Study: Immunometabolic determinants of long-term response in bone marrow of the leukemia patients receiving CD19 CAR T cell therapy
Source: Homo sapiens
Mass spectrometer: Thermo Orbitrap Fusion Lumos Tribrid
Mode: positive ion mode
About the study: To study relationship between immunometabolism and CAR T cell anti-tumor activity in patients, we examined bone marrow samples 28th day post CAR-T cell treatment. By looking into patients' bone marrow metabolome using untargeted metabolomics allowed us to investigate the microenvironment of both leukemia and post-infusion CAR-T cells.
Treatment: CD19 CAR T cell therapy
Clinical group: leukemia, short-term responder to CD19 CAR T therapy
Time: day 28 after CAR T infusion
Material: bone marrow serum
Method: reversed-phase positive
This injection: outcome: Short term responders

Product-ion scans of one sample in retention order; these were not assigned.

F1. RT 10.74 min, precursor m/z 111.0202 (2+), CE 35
strong (>30%): 42.0337 88.5030 100.0110 116.9617
medium (5-30%): 75.9352 97.5083 134.9723 157.9883
weak (<5%): 58.9325 79.4976 85.9434 89.0046 93.9457 100.5126

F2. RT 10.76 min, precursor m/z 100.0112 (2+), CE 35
strong (>30%): 55.0540 72.0805
medium (5-30%): 42.0336 43.0177 44.0129 44.0493 56.0493 58.0285 58.0649 70.0649 72.0443 75.0258 77.0414 83.0852 93.0363
weak (<5%): 41.0384 48.1226 53.0384 57.0572 59.0310 61.6929 81.5513 82.0649 85.0883 128.7168 132.4611 149.2749 178.2899

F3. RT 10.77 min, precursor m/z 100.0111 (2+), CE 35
strong (>30%): 42.0337 43.0177 55.0540 59.0601 60.0442
medium (5-30%): 44.0129 44.0493 72.0805 178.2871
weak (<5%): 44.0211 56.0493 57.0571 58.0285 58.0523 58.0648 70.0648 72.0442 77.0415 83.0851

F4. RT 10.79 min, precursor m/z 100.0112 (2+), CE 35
strong (>30%): 43.0177 55.0540 59.0601 60.0442
medium (5-30%): 42.0337 44.0493 58.0649 72.0805 149.6050 149.6149 149.6250
weak (<5%): 44.0129 56.0492 57.0571 58.0286 59.0309 70.0648 83.0852 149.5777 149.5862 149.5950 149.6347 149.6432 149.6519 178.2891

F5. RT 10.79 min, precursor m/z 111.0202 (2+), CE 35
strong (>30%): 42.0337 88.5030 97.5082 100.0110 116.9617 134.9723 157.9883
medium (5-30%): 58.9324 75.9352 93.9457
weak (<5%): 79.4975 85.9433 91.0055 102.9461 117.9695 152.9832

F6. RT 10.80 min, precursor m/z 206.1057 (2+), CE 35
strong (>30%): 115.9640
medium (5-30%): 98.9613 116.9719 122.0963 124.0871 133.9746 141.9823 148.1120 149.5916 149.6010 149.6109 149.6211 149.6309 149.6403 164.9983 165.1135 165.9909 184.0014
weak (<5%): 83.0603 97.9534 121.0645 148.0866 149.5641 149.6485 156.9905 160.1118 178.2869 188.1063

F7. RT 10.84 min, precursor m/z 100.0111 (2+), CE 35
strong (>30%): 43.0177 55.0540 72.0805
medium (5-30%): 42.0336 44.0129 44.0493 56.0492 57.0571 58.0285 58.0523 58.0649 70.0648 72.0678 77.0414 82.0647 83.0851
weak (<5%): 41.0385 44.0211 53.0384 57.0697 59.0309 59.0603 61.0103 72.0440 81.7853 130.4479 134.6367 178.2906

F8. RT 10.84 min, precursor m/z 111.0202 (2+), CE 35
strong (>30%): 42.0337 88.5029 100.0108 116.9615
medium (5-30%): 75.9351 97.5081 134.9720 157.9880
weak (<5%): 58.9324 70.0649 79.4975 85.9432 93.9456 102.9459 178.2838

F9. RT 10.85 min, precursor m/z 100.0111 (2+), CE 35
strong (>30%): 43.0177 55.0540 59.0601 60.0441
medium (5-30%): 42.0337 44.0493 58.0649 72.0805
weak (<5%): 44.0129 55.0176 56.0492 57.0570 58.0285 70.0649 72.0442 77.0415 83.0852 178.2881

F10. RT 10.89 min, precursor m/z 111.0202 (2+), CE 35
strong (>30%): 42.0337 88.5028 97.5081 100.0108 116.9615 134.9720 157.9879
medium (5-30%): 75.9350
weak (<5%): 43.0177 58.9324 79.4973 85.9432 91.0053 93.9456 115.9636

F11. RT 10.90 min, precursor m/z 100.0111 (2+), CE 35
strong (>30%): 43.0177 55.0540 72.0805
medium (5-30%): 42.0337 44.0129 44.0493 56.0493 58.0285 58.0648 70.0648 77.0414 83.0852 178.2888
weak (<5%): 41.0385 44.0211 48.1242 53.0384 55.0177 57.0571 61.0102 68.9944 69.0331 71.0728 72.0442 75.0260 82.0648 85.0882 199.3092

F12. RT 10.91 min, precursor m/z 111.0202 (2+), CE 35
strong (>30%): 42.0337 88.5029 100.0109 116.9616
medium (5-30%): 75.9351 97.5082 134.9721 157.9881
weak (<5%): 58.9324 79.4975 85.9433 89.0045 93.9456 100.5125 149.6051 149.6155

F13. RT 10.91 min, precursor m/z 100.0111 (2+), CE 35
strong (>30%): 43.0177 55.0540 59.0602 60.0442
medium (5-30%): 42.0337 44.0493 56.0492 72.0805 83.0852 178.2844
weak (<5%): 44.0129 44.0212 57.0571 58.0285 58.0649 59.0310 70.0648 77.0415 178.2942

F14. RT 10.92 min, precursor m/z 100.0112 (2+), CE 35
strong (>30%): 43.0177 55.0540 59.0601 60.0442
medium (5-30%): 42.0337 44.0493 72.0805
weak (<5%): 44.0129 56.0492 57.0571 58.0286 58.0649 70.0648 77.0414 83.0852 178.2858

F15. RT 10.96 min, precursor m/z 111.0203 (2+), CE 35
strong (>30%): 42.0337 88.5030 97.5083 100.0110 116.9618 134.9723 157.9884
medium (5-30%): 75.9352
weak (<5%): 43.0177 58.9325 79.4975 85.9433 91.0055 93.9457 109.0163 117.9695 152.9829

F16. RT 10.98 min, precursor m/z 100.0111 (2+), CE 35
strong (>30%): 55.0540 72.0805
medium (5-30%): 42.0337 43.0177 44.0130 44.0493 56.0492 57.0571 58.0285 58.0649 70.0648 77.0414 83.0852 178.2841
weak (<5%): 41.0385 44.0211 55.0177 57.0697 61.0102 72.0441 75.0258 81.0697 82.0649 85.0884 89.6322 89.7215 116.5197 116.7693

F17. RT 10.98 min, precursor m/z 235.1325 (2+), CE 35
strong (>30%): 86.0961
medium (5-30%): 149.6040 149.6143 149.6244 194.1170 235.1320
weak (<5%): 57.0698 58.0649 95.0853 105.0696 107.0852 109.1010 113.0594 119.0852 121.1008 133.1007 137.0957 149.5943 149.6340 151.0623 166.0857 175.1115 178.2877 190.9983 193.1223 193.9932

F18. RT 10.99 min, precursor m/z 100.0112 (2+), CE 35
strong (>30%): 43.0177 55.0540 59.0602 60.0442
medium (5-30%): 42.0337 44.0493 72.0805
weak (<5%): 44.0129 56.0492 57.0571 58.0649 70.0649 72.0680 83.0852 178.2894

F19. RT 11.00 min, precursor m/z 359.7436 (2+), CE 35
strong (>30%): 71.0852 81.0695 83.0852 85.1008 95.0852 109.1008 167.9822 208.9951 239.2366 240.1290 240.6288 241.0214 241.1277 242.0193 405.2143 406.2124 462.2384
medium (5-30%): 69.0696 97.0644 97.1008 99.0437 123.1164 166.9844 243.0170 313.2734 332.1753 407.2132 480.2490

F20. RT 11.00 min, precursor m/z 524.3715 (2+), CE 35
strong (>30%): 104.1069 184.0732 524.3701
medium (5-30%): 86.0963 506.3595
weak (<5%): 124.9997 341.3047

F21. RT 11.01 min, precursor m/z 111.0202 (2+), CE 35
strong (>30%): 42.0337 88.5030 97.5083 100.0110 116.9617 134.9723 157.9884
medium (5-30%): 58.9324 75.9352
weak (<5%): 79.4976 85.9433 91.0055 93.9457 109.0162 117.9696 178.2887

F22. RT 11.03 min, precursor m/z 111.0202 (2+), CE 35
strong (>30%): 42.0337 88.5030 97.5083 100.0110 116.9617 134.9723
medium (5-30%): 58.9325 75.9352 100.5127 157.9884
weak (<5%): 79.4975 85.9433 89.0047 91.0055 93.9457 102.9461 109.0163 178.2865

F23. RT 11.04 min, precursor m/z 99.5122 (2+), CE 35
strong (>30%): 43.0177 55.0540 72.0805
medium (5-30%): 42.0336 44.0211 44.0493 56.0493 57.0571 58.0285 58.0649 70.0648 82.0649 83.0853 178.2881
weak (<5%): 41.0385 44.0130 50.7256 53.0384 55.0176 57.0446 65.8286 69.0332 72.0443 77.0415 77.0952 85.0884 103.4166 120.5432

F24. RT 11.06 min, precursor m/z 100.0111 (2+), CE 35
strong (>30%): 43.0177 55.0540 59.0602 60.0442
medium (5-30%): 42.0337 44.0493 72.0805 83.0851 178.2870
weak (<5%): 44.0129 56.0493 57.0571 58.0285 58.0649 70.0649 72.0442 77.0416 85.0884

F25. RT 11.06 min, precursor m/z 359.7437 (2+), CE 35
strong (>30%): 81.0697 83.0853 95.0852 97.0645 99.0438 101.0594 107.0851 109.0645 109.1008 113.0594 115.0754 121.1009 123.0801 127.0750 139.0753 167.9827 169.0857 178.2910 183.1014 343.1751 406.2119 462.2390
medium (5-30%): 99.0799 178.2835 179.1063 313.2735 325.2006 447.2369

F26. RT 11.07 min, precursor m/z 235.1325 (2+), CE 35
strong (>30%): 86.0961
medium (5-30%): 57.0697 190.9983 194.1172
weak (<5%): 58.0649 76.3850 93.0697 95.0853 105.0696 113.0595 119.0851 119.9573 120.9647 123.0802 133.1005 137.0959 139.9594 147.1164 151.0622 161.9674 166.9850 167.9827 175.1116 177.1275 178.2882 193.9935 235.1314 365.8833

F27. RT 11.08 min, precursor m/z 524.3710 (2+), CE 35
strong (>30%): 95.0855 104.1069 184.0734 313.2738 359.7441 360.2436 388.2019 406.2126
medium (5-30%): 81.0699 83.0855 85.1011 86.0964 105.1103 109.1011 185.0768 239.2370 314.1652 314.2773 332.1756 350.1861 360.7441 407.2135 462.2389 480.2496 481.2491 507.3636 700.4667 718.4781

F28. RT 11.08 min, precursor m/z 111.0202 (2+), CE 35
strong (>30%): 42.0337 88.5030 97.5083 100.0110 116.9617 134.9723 157.9884
medium (5-30%): 58.9324 75.9352 93.9457
weak (<5%): 43.0177 70.0649 79.4976 85.9433 91.0055 109.0163 117.9695 178.2918

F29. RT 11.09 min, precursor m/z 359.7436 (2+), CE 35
strong (>30%): 149.6036 149.6138 149.6238 149.6333
medium (5-30%): 69.0697 70.6270 71.3748 89.3826 95.0852 97.0645 99.0257 125.2600 135.1290 146.9686 149.5766 149.5854 149.5946 149.6423 149.6507 149.6598 167.5340 178.2881 201.0982 226.9119 349.4077 504.3088 635.3331

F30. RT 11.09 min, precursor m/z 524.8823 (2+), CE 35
strong (>30%): 95.0854 184.0733 313.2737 359.7440 360.2432 406.2125
medium (5-30%): 81.0698 83.0854 85.1011 97.1011 104.1069 109.1011 239.2369 242.0196 314.1651 314.2771 332.1753 350.1858 360.7442 380.2570 380.7563 388.2018 407.2130 462.2387 480.2489 481.2492 700.4674 718.4778

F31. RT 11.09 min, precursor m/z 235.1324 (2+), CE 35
strong (>30%): 150.9896 166.9845 167.9823 178.2843 190.9985 194.9792
medium (5-30%): 57.0698 57.7396 72.8773 75.9794 86.0961 87.0998 90.9687 93.7442 104.9481 118.9635 119.1013 122.0961 125.3554 134.9587 158.9729 178.2940 190.0005 197.9561 220.5145 222.4966 283.7259 466.8117

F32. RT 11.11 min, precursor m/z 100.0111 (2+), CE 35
strong (>30%): 55.0540 72.0805
medium (5-30%): 42.0337 43.0177 44.0130 44.0211 44.0493 53.0383 56.0492 57.0571 58.0524 58.0649 70.0648 72.0441 83.0852 178.2899
weak (<5%): 41.0385 44.8345 50.7259 57.0697 58.0539 60.6709 68.9943 75.0257 77.0414 82.0649 85.0883 175.0383

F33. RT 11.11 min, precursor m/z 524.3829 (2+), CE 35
strong (>30%): 104.1069 184.0733 313.2737
medium (5-30%): 81.0698 86.0964 95.0854 109.1011 178.2919 239.2370 332.1755 359.2440 359.7440 379.7569 388.2017 405.2140 406.2123 479.2506 480.2495 506.3598 718.4783
weak (<5%): 83.0855 85.1011 241.0217 380.2574 387.2041 461.2408 462.2393 700.4662

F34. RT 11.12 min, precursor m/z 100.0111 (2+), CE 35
strong (>30%): 43.0177 55.0540 59.0601 60.0442
medium (5-30%): 42.0337 44.0493 70.0648 72.0805 83.0852
weak (<5%): 44.0130 44.0210 56.0493 57.0571 58.0285 58.0649 178.2876

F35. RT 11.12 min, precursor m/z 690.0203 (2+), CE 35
strong (>30%): 149.5994 149.6091 149.6196 149.6296 184.0729 313.2734 359.2432
medium (5-30%): 133.0856 149.5532 149.5724 149.5821 149.5901 149.6390 149.6475 149.6561 178.2882 287.4343 307.2480 355.1455 359.7428 360.2448 380.2570 495.6878 517.3828 517.6837 719.4734 840.7607 1016.5170

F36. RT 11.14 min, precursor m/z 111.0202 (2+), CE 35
strong (>30%): 42.0337 88.5030 97.5082 100.0109 116.9617 134.9723
medium (5-30%): 58.9325 75.9352 157.9883
weak (<5%): 43.0177 79.4975 85.9433 91.0055 93.9457 102.9461 109.0162 115.9639 117.9694 152.9830 178.2879

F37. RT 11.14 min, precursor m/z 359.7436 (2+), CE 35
strong (>30%): 95.0853 97.0645 99.0436 109.0645 113.0593 115.0749 123.0801 178.2916
medium (5-30%): 69.0696 74.0963 98.8209 101.0595 107.0852 109.1011 111.0440 111.0802 114.1949 119.0852 121.1011 133.1006 137.0958 145.2824 169.0857 178.2821 179.1061 183.1019 287.5861 686.1631

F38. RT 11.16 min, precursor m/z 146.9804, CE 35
strong (>30%): 64.9270
medium (5-30%): 91.0539 123.9640 146.9800
weak (<5%): 105.9534 119.0852

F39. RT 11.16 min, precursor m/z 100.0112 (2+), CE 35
strong (>30%): 55.0540 72.0805
medium (5-30%): 42.0337 43.0177 44.0493 56.0493 57.0571 58.0523 58.0649 70.0649 72.0679 83.0852 85.0884 178.2834 178.2933
weak (<5%): 41.0385 44.0130 50.7258 53.0385 57.0697 58.0285 61.0102 72.0442 75.0258 77.0415 82.0650

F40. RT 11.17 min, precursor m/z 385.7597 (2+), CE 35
strong (>30%): 81.0696 83.0852 95.0852 97.0645 109.1008 121.1008 123.0801 265.2521 270.1019 339.2890 340.1801 344.1391 414.2175
medium (5-30%): 93.0696 97.1008 107.0852 109.0644 123.1165 135.1165 149.1322 171.9926 178.2876 186.0082 190.0031 247.2418 345.1391 413.2192 415.2189

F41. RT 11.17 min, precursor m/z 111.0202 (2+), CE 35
strong (>30%): 42.0337 88.5029 100.0109 116.9616
medium (5-30%): 75.9351 97.5082 134.9721 157.9881
weak (<5%): 58.9324 79.4975 85.9433 89.0046 93.9457 100.5125

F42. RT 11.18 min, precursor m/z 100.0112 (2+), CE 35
strong (>30%): 43.0177 55.0540 59.0601 60.0441
medium (5-30%): 42.0337 44.0493 72.0805
weak (<5%): 44.0129 56.0493 57.0571 58.0649 70.0648 75.0258 77.0415 83.0851

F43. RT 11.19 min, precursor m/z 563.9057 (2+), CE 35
strong (>30%): 265.2522 339.2888 340.1801 413.2191 414.2175
medium (5-30%): 83.0854 93.0697 95.0853 97.1009 107.0853 109.1009 121.1009 123.1166 135.1165 149.1322 245.0315 247.2416 259.0471 339.2504 340.2922 357.2991 358.1908 381.2069 385.2593 385.7599 386.2588 396.2063 415.2180

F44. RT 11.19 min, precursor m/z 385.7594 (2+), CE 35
strong (>30%): 81.0695 95.0852 265.2523 339.2892 340.1803 358.1905 414.2175 415.2194
medium (5-30%): 83.0853 97.0645 97.1010 107.0854 109.1009 121.1010 123.0804 123.1165 135.1164 149.1324 178.2846 178.2933 190.0035 245.0309 247.2417 260.0808 338.1646 345.1404 369.1922 381.2050

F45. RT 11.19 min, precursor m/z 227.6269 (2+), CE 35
strong (>30%): 100.9667 119.9748 144.9565
medium (5-30%): 59.9402 101.9642 116.9616 117.9694 117.9794 118.9670 118.9772 141.9830 141.9932 142.9908 145.9540 162.9670 163.9646 185.9830
weak (<5%): 99.9589 101.9701 116.9715 117.9593 128.9626 129.9704 134.9721 140.9854 186.9806

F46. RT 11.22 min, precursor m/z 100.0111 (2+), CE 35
strong (>30%): 43.0177 55.0540 72.0805
medium (5-30%): 42.0337 44.0493 56.0492 57.0571 58.0285 58.0649 70.0649 83.0852
weak (<5%): 41.0385 44.0129 44.0211 53.0384 55.0177 57.0445 57.0697 61.0102 69.0332 71.0726 77.0415 82.0648 85.0884 178.2860

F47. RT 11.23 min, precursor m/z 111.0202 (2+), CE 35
strong (>30%): 42.0337 88.5029 100.0109 116.9616
medium (5-30%): 75.9351 97.5082 134.9722 157.9881
weak (<5%): 58.9324 70.0649 79.4975 85.9433 93.9457 102.9460 178.2892

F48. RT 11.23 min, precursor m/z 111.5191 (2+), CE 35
strong (>30%): 42.0337 88.5029 100.0108 116.9616
medium (5-30%): 75.9351 97.5082 111.5188 134.9721 157.9880
weak (<5%): 58.9324 79.4975 89.0046 93.9456 100.5125

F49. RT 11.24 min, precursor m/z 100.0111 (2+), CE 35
strong (>30%): 43.0177 55.0540 59.0602 60.0442
medium (5-30%): 42.0337 44.0493 72.0805
weak (<5%): 44.0129 56.0493 57.0571 58.0285 58.0649 70.0649 83.0852

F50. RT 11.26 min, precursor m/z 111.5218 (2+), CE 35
strong (>30%): 42.0337 88.5029 100.0109 116.9616
medium (5-30%): 75.9351 97.5082 111.5188 134.9721 157.9881
weak (<5%): 58.9324 79.4975 85.9433 89.0046 93.9456 102.9460 149.6060 149.6165

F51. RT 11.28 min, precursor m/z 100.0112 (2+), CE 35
strong (>30%): 43.0177 55.0540 59.0602 60.0442
medium (5-30%): 42.0337 44.0493 72.0805 149.6117 149.6220
weak (<5%): 44.0130 56.0493 57.0571 58.0649 70.0649 83.0852 149.5921 149.6015 149.6316
